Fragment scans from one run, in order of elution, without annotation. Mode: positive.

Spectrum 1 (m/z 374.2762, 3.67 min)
BEGIN PEAKS
81.065|0.17
99.082|0.17
133.103|0.16
149.139|0.15
182.114|0.19
187.143|0.18
193.077|0.16
207.134|0.22
247.166|0.34
253.108|0.16
338.235|0.20
355.264|1.00
356.284|0.25
372.123|0.16
END PEAKS

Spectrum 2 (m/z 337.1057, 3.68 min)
BEGIN PEAKS
83.087|0.03
84.084|0.03
122.975|0.03
125.083|0.06
145.108|0.06
168.099|0.04
183.089|0.04
206.033|0.05
217.119|0.03
288.981|0.04
302.050|0.04
310.153|0.03
313.189|0.05
337.102|1.00
END PEAKS

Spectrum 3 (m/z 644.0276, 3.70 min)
BEGIN PEAKS
182.026|0.53
233.056|0.52
245.979|0.55
286.071|0.55
361.001|0.52
373.124|0.53
396.920|0.53
445.173|0.53
462.749|0.58
489.095|0.52
522.080|0.53
526.444|0.67
564.284|0.58
641.198|1.00
END PEAKS

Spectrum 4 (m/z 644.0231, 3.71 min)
BEGIN PEAKS
155.084|0.74
173.127|0.92
191.128|0.71
195.114|0.92
207.002|0.71
242.931|0.71
262.942|0.68
308.673|0.84
333.948|0.76
346.415|0.82
381.733|1.00
510.917|0.95
570.040|0.71
642.237|0.76
END PEAKS

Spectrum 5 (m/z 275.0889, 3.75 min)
BEGIN PEAKS
94.999|0.09
107.050|1.00
108.049|0.08
124.073|0.08
169.049|0.46
170.065|0.09
229.997|0.15
230.100|0.09
237.072|0.08
242.934|0.09
260.017|0.08
270.877|0.08
273.035|0.09
275.086|0.11
END PEAKS

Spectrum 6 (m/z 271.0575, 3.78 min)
BEGIN PEAKS
97.063|0.07
136.005|0.07
153.018|0.16
182.076|0.08
183.031|0.10
189.096|0.08
203.033|0.09
221.145|0.07
243.937|0.12
249.124|0.07
255.139|0.07
258.084|0.08
263.071|0.07
271.059|1.00
END PEAKS

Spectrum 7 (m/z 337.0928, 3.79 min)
BEGIN PEAKS
124.074|0.55
126.090|0.87
177.018|0.51
181.088|0.55
209.126|0.77
220.008|0.81
268.120|0.55
271.135|0.51
287.902|0.79
304.053|0.91
309.126|0.59
313.206|0.64
330.967|1.00
335.180|0.53
END PEAKS

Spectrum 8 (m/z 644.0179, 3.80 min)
BEGIN PEAKS
219.018|0.07
254.923|0.10
329.152|0.11
491.482|0.10
502.238|0.09
519.582|0.08
560.545|0.08
560.893|0.10
583.939|0.09
592.469|0.09
599.550|0.08
622.022|0.13
623.628|0.08
644.013|1.00
END PEAKS

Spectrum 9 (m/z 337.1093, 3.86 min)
BEGIN PEAKS
81.070|0.52
118.063|0.52
140.064|0.52
194.909|0.60
209.260|0.60
269.005|0.60
295.180|0.58
311.047|0.54
324.136|0.56
325.108|1.00
329.078|0.58
329.680|0.63
331.215|0.69
335.117|0.54
END PEAKS

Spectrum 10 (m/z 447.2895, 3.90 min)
BEGIN PEAKS
99.080|0.09
102.021|0.08
253.029|0.10
259.200|0.08
327.162|0.10
357.234|0.09
359.398|0.09
366.659|0.09
367.799|0.12
372.086|0.12
379.017|0.13
404.124|0.10
404.980|0.09
447.288|1.00
END PEAKS

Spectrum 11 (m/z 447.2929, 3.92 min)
BEGIN PEAKS
154.047|0.09
252.109|0.05
260.184|0.05
277.089|0.05
287.121|0.07
337.205|0.05
361.996|0.05
365.154|0.06
381.168|0.06
403.104|0.06
412.398|0.05
413.303|0.05
445.169|0.11
447.289|1.00
END PEAKS

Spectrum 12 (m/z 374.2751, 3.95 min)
BEGIN PEAKS
119.098|0.08
147.113|0.07
149.133|0.11
199.148|0.12
207.138|0.07
213.163|0.12
245.169|0.09
247.171|0.08
261.180|0.09
349.003|0.18
355.260|1.00
356.266|0.26
371.718|0.08
374.276|0.10
END PEAKS

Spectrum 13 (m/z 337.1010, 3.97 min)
BEGIN PEAKS
84.092|0.05
128.899|0.07
129.084|0.05
130.995|0.07
159.113|0.03
195.142|0.09
196.940|0.04
211.059|0.04
265.138|0.07
281.066|0.05
287.095|0.06
317.127|0.04
317.355|0.04
337.105|1.00
END PEAKS

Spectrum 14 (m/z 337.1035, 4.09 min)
BEGIN PEAKS
113.132|0.09
177.052|0.10
207.062|0.07
235.018|0.07
262.109|0.09
273.873|0.06
277.952|0.07
283.045|0.07
312.110|0.07
313.199|0.07
314.129|0.06
323.144|0.09
328.117|0.08
337.101|1.00
END PEAKS

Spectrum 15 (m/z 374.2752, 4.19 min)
BEGIN PEAKS
93.073|0.14
119.088|0.12
133.100|0.12
145.103|0.13
159.115|0.18
187.145|0.14
203.145|0.13
221.143|0.13
247.167|0.37
337.252|0.21
355.263|1.00
356.266|0.42
357.269|0.21
374.277|0.35
END PEAKS

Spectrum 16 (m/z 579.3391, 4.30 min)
BEGIN PEAKS
87.047|0.26
89.061|1.00
102.069|0.35
133.086|0.59
146.094|0.30
155.098|0.20
166.091|0.49
168.109|0.26
177.111|0.31
188.105|0.22
198.126|0.15
210.116|0.18
221.135|0.37
302.151|0.21
END PEAKS

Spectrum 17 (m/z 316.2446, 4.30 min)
BEGIN PEAKS
85.031|0.40
144.102|0.13
149.058|0.50
185.124|0.09
204.935|0.22
232.922|0.09
250.907|0.09
255.158|0.09
257.172|0.12
257.986|0.09
297.932|0.11
301.163|0.12
312.249|0.13
316.248|1.00
END PEAKS

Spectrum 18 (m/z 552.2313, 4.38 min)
BEGIN PEAKS
146.094|0.13
396.232|0.13
413.238|0.37
414.236|0.11
431.241|0.16
432.250|0.13
493.191|0.24
494.196|0.09
511.206|0.31
512.209|0.10
529.212|1.00
530.217|0.39
531.208|0.16
552.224|0.09
END PEAKS

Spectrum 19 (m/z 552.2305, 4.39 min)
BEGIN PEAKS
89.062|0.07
144.075|0.07
357.289|0.06
395.229|0.14
396.229|0.10
413.234|0.24
431.245|0.28
493.187|0.07
495.193|0.06
511.205|0.21
512.204|0.12
529.213|1.00
530.215|0.40
547.226|0.09
END PEAKS

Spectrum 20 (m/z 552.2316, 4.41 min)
BEGIN PEAKS
199.131|0.06
221.132|0.06
357.281|0.06
395.229|0.15
413.231|0.36
431.244|0.20
456.995|0.06
493.194|0.20
511.207|0.18
512.196|0.10
529.210|1.00
530.219|0.26
531.237|0.12
547.219|0.05
END PEAKS

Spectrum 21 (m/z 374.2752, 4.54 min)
BEGIN PEAKS
133.102|0.06
145.101|0.06
159.114|0.06
173.130|0.05
185.130|0.07
199.146|0.08
213.161|0.07
239.176|0.11
245.154|0.09
273.181|0.08
337.252|0.06
355.261|1.00
356.265|0.30
374.277|0.11
END PEAKS

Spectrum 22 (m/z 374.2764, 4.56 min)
BEGIN PEAKS
145.099|0.05
147.118|0.06
159.115|0.06
213.162|0.07
239.177|0.07
245.151|0.07
254.202|0.08
355.262|1.00
356.266|0.31
374.275|0.09
END PEAKS

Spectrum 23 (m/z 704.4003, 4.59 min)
BEGIN PEAKS
124.960|0.14
146.059|0.27
165.054|0.11
182.083|0.11
310.176|0.45
311.181|0.13
336.153|0.15
395.240|0.17
455.226|0.40
488.512|0.12
629.083|0.15
644.015|0.35
702.375|0.22
704.406|1.00
END PEAKS

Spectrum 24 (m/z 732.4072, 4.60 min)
BEGIN PEAKS
118.067|0.34
147.115|0.35
169.025|0.34
175.069|0.42
305.116|0.37
306.269|0.39
353.112|0.39
368.173|0.34
466.208|1.00
488.288|0.40
539.237|0.39
688.381|0.35
705.282|0.49
730.396|0.63
END PEAKS

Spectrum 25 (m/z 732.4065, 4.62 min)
BEGIN PEAKS
217.078|0.08
250.179|0.08
321.158|0.08
364.302|0.07
407.059|0.08
448.174|0.07
450.190|0.11
490.713|0.09
565.487|0.10
578.649|0.07
652.158|0.07
689.477|0.08
730.390|0.15
732.411|1.00
END PEAKS

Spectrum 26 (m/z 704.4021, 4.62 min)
BEGIN PEAKS
182.078|0.15
184.072|0.31
273.124|0.12
274.017|0.12
310.173|0.35
377.171|0.14
395.232|0.13
455.233|0.15
488.879|0.12
517.224|0.11
644.005|0.20
685.245|0.15
702.381|0.29
704.402|1.00
END PEAKS

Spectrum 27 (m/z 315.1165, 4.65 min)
BEGIN PEAKS
81.072|0.25
149.059|1.00
153.065|0.18
170.064|0.18
170.103|0.20
194.090|0.26
201.057|0.18
209.090|0.23
224.096|0.18
245.069|0.22
254.084|0.18
292.088|0.21
306.107|0.34
313.204|0.21
END PEAKS

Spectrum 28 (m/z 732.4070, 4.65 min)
BEGIN PEAKS
128.105|0.09
254.176|0.15
330.973|0.09
336.224|0.09
357.278|0.13
405.708|0.10
427.147|0.10
466.195|0.19
502.190|0.11
557.958|0.13
608.978|0.10
658.603|0.10
672.991|0.10
732.407|1.00
END PEAKS

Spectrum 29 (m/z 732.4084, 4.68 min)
BEGIN PEAKS
146.062|0.09
186.074|0.09
220.162|0.09
237.070|0.11
301.111|0.09
321.147|0.14
424.177|0.10
428.201|0.09
438.194|0.12
445.959|0.10
455.040|0.09
695.261|0.15
730.382|0.13
732.406|1.00
END PEAKS

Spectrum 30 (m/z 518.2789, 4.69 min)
BEGIN PEAKS
357.277|0.16
395.213|0.14
401.351|0.13
413.233|0.57
414.236|0.12
431.246|0.44
432.251|0.24
449.256|0.37
450.262|0.15
467.267|1.00
468.271|0.38
469.272|0.13
495.261|0.61
496.263|0.15
END PEAKS

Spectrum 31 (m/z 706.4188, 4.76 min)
BEGIN PEAKS
146.061|0.22
184.076|0.09
293.147|0.09
294.184|0.09
310.179|0.21
448.700|0.08
456.492|0.09
604.558|0.10
644.013|0.29
645.017|0.18
696.565|0.08
703.564|0.09
704.398|0.13
706.420|1.00
END PEAKS

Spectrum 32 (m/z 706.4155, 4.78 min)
BEGIN PEAKS
146.059|0.21
184.075|0.14
291.137|0.11
310.184|0.34
397.243|0.14
442.815|0.09
456.770|0.09
496.607|0.09
502.122|0.11
545.201|0.09
644.017|0.48
675.118|0.11
703.572|0.14
706.415|1.00
END PEAKS

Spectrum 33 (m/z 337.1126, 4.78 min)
BEGIN PEAKS
99.988|0.83
112.995|0.61
116.998|0.46
177.049|0.61
200.997|0.58
254.961|0.46
262.068|0.58
279.978|0.59
293.254|0.59
295.173|0.51
305.752|0.64
306.306|0.39
308.371|0.49
331.212|1.00
END PEAKS

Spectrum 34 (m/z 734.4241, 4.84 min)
BEGIN PEAKS
121.085|0.09
177.056|0.07
186.994|0.07
233.852|0.07
360.798|0.08
421.011|0.07
462.238|0.07
592.086|0.07
644.108|0.07
665.941|0.07
676.726|0.08
702.326|0.08
732.414|0.16
734.425|1.00
END PEAKS

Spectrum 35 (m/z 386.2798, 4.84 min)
BEGIN PEAKS
83.087|0.51
109.102|1.00
120.032|0.55
156.084|0.53
165.168|0.70
205.261|0.79
223.282|0.87
231.945|0.51
239.111|0.64
313.173|0.60
316.668|0.62
365.779|0.55
368.028|0.57
373.286|0.62
END PEAKS

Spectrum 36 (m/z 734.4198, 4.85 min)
BEGIN PEAKS
133.081|0.11
137.065|0.10
201.115|0.10
213.163|0.10
250.174|0.10
331.031|0.14
371.045|0.12
414.134|0.12
466.079|0.13
466.129|0.11
466.215|0.15
492.161|0.11
569.748|0.13
734.424|1.00
END PEAKS

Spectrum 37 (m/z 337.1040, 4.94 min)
BEGIN PEAKS
129.073|0.12
133.965|0.09
136.009|0.08
155.006|0.15
167.081|0.10
237.948|0.10
246.185|0.08
265.129|0.08
295.122|0.09
296.078|0.08
309.921|0.09
316.123|0.28
321.261|0.11
337.103|1.00
END PEAKS

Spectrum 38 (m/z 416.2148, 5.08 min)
BEGIN PEAKS
91.056|0.06
119.086|1.00
120.071|0.08
120.088|0.19
133.067|0.06
135.078|0.13
231.116|0.06
257.816|0.06
288.901|0.06
298.674|0.06
325.665|0.07
350.986|0.07
357.854|0.09
370.744|0.07
END PEAKS

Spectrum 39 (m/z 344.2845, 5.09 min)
BEGIN PEAKS
85.031|1.00
125.079|0.17
213.158|0.15
223.164|0.24
239.151|0.15
239.937|0.16
285.209|0.50
305.128|0.16
308.751|0.21
319.170|0.17
322.036|0.17
324.975|0.21
333.102|0.26
342.302|0.16
END PEAKS

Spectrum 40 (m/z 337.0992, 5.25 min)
BEGIN PEAKS
185.002|0.08
192.886|0.06
200.914|0.06
206.933|0.10
207.879|0.07
237.031|0.08
298.303|0.08
309.267|0.07
316.131|0.07
319.138|0.06
330.917|0.06
331.146|0.06
335.164|0.13
337.104|1.00
END PEAKS

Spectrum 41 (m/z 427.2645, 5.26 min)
BEGIN PEAKS
155.010|0.05
229.216|0.04
254.193|0.06
254.242|0.10
259.011|0.04
285.241|1.00
286.246|0.24
289.826|0.05
292.048|0.04
295.073|0.05
365.200|0.06
366.227|0.05
408.254|0.06
409.256|0.12
END PEAKS

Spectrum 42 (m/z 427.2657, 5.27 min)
BEGIN PEAKS
219.970|0.05
254.249|0.10
285.240|1.00
286.246|0.23
287.262|0.06
302.877|0.05
365.214|0.05
366.207|0.05
384.153|0.05
400.949|0.06
408.230|0.11
409.257|0.06
416.497|0.06
427.265|0.12
END PEAKS

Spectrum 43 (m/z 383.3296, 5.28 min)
BEGIN PEAKS
119.090|0.16
121.098|0.14
127.111|0.32
131.084|0.20
147.118|0.25
149.137|0.28
215.177|0.28
227.185|0.16
229.191|0.17
351.019|0.15
365.323|0.37
366.316|0.18
381.240|0.17
383.328|1.00
END PEAKS

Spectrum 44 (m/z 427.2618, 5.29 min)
BEGIN PEAKS
85.030|0.05
95.090|0.06
107.088|0.05
185.131|0.05
190.037|0.06
190.963|0.05
285.240|1.00
286.245|0.12
295.209|0.05
365.201|0.13
408.257|0.13
425.305|0.07
425.392|0.05
427.266|0.11
END PEAKS

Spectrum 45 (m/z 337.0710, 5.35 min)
BEGIN PEAKS
97.986|0.30
124.111|0.29
137.055|0.23
148.121|0.26
149.103|0.26
177.008|0.22
204.113|0.26
205.122|0.27
240.893|0.24
263.113|0.27
313.040|0.32
330.097|0.24
335.296|0.23
337.072|1.00
END PEAKS

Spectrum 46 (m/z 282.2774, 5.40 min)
BEGIN PEAKS
107.088|0.07
109.096|0.05
111.117|0.07
123.083|0.05
127.109|0.08
172.953|0.11
183.179|0.05
197.146|0.11
240.266|0.05
249.084|0.06
253.267|0.07
263.239|0.05
264.263|0.08
282.273|1.00
END PEAKS

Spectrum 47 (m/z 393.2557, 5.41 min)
BEGIN PEAKS
85.029|1.00
95.079|0.25
133.066|0.30
213.161|0.36
268.128|0.24
275.198|0.28
313.178|0.26
329.184|0.23
333.132|0.25
333.199|0.53
334.219|0.34
339.040|0.26
353.166|0.26
393.250|0.32
END PEAKS

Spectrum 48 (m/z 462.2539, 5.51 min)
BEGIN PEAKS
87.049|0.18
113.065|0.24
128.984|0.24
240.233|0.23
299.257|0.42
300.257|0.26
350.716|0.31
355.270|0.19
367.830|0.19
419.176|0.26
419.218|1.00
423.008|0.18
435.182|0.21
458.169|0.20
END PEAKS

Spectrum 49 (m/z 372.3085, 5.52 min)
BEGIN PEAKS
85.030|0.56
121.094|0.16
217.072|0.13
233.906|0.12
272.059|0.14
313.236|0.17
326.073|0.12
328.172|0.15
352.268|0.13
354.118|0.14
355.266|0.13
370.198|0.25
370.289|0.17
372.305|1.00
END PEAKS

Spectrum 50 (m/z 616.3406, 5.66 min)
BEGIN PEAKS
122.063|0.41
246.913|0.31
247.929|0.57
269.933|0.42
274.930|0.39
287.948|0.41
313.266|0.81
314.278|0.57
331.954|0.43
478.001|0.31
532.303|0.48
539.997|0.38
598.332|0.46
616.349|1.00
END PEAKS

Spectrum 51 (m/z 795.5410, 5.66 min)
BEGIN PEAKS
159.023|0.04
354.245|0.06
355.268|0.06
369.915|0.04
412.091|0.06
480.790|0.05
481.729|0.05
516.528|0.05
523.599|0.05
715.046|0.06
743.535|0.13
761.524|0.04
762.541|0.07
795.549|1.00
END PEAKS

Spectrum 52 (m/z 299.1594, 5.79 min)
BEGIN PEAKS
85.030|0.09
138.963|0.12
204.182|0.10
239.232|0.12
251.178|0.08
254.280|0.13
257.026|0.10
261.091|0.09
270.274|0.14
281.944|0.09
282.278|0.34
283.272|0.09
284.286|0.16
299.160|1.00
END PEAKS

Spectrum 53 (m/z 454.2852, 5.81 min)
BEGIN PEAKS
313.272|1.00
314.277|0.21
315.278|0.05
436.279|0.04
454.291|0.13
END PEAKS

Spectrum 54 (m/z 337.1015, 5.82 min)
BEGIN PEAKS
114.971|0.05
152.054|0.11
190.928|0.08
214.226|0.06
228.035|0.04
244.972|0.05
284.992|0.05
307.820|0.07
309.116|0.09
319.297|0.04
331.207|0.06
333.236|0.04
337.101|1.00
END PEAKS

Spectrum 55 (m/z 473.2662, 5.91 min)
BEGIN PEAKS
85.030|0.27
119.087|0.21
195.001|0.32
228.980|0.15
313.271|0.62
364.988|0.13
415.218|0.36
433.232|1.00
434.231|0.26
449.195|0.35
467.199|0.22
470.327|0.25
471.324|0.30
473.263|0.25
END PEAKS

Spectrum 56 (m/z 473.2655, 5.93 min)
BEGIN PEAKS
85.030|0.14
91.055|0.08
195.001|0.17
246.984|0.11
313.198|0.09
313.272|0.33
415.223|0.14
433.232|1.00
434.232|0.14
449.192|0.09
449.805|0.09
467.207|0.10
470.327|0.16
471.339|0.16
END PEAKS

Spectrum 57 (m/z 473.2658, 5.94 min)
BEGIN PEAKS
85.029|0.15
100.041|0.08
195.000|0.09
313.273|0.50
349.257|0.12
354.260|0.08
415.229|0.25
418.181|0.09
424.169|0.12
429.519|0.12
433.229|1.00
434.235|0.24
470.320|0.37
471.326|0.27
END PEAKS

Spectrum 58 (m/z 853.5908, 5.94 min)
BEGIN PEAKS
244.997|0.05
353.179|0.05
377.170|0.05
413.028|0.05
421.204|0.05
454.294|0.16
576.110|0.05
606.381|0.05
619.050|0.05
671.749|0.05
767.977|0.06
797.143|0.05
839.606|0.05
853.591|1.00
END PEAKS

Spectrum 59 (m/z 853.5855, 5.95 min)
BEGIN PEAKS
170.989|0.04
199.083|0.04
357.671|0.04
421.216|0.04
443.982|0.05
454.284|0.05
469.196|0.04
470.763|0.04
718.892|0.05
719.370|0.04
738.913|0.06
756.893|0.04
783.810|0.04
853.585|1.00
END PEAKS

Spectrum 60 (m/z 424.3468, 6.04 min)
BEGIN PEAKS
81.068|0.05
85.030|0.14
123.080|0.04
147.114|0.08
209.861|0.06
216.997|0.05
241.142|0.05
252.268|0.13
337.203|0.04
376.780|0.06
392.125|0.04
414.209|0.05
422.323|0.14
424.341|1.00
END PEAKS

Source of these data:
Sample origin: Homo sapiens
Acquired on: impact
This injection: method: C18 reverse phase, ESI positive, Maxis Impact HD; extract: ethanol-water (9:1); clinical group: healthy; time: day 18; material: feces
Dataset: Malawi Legume Study
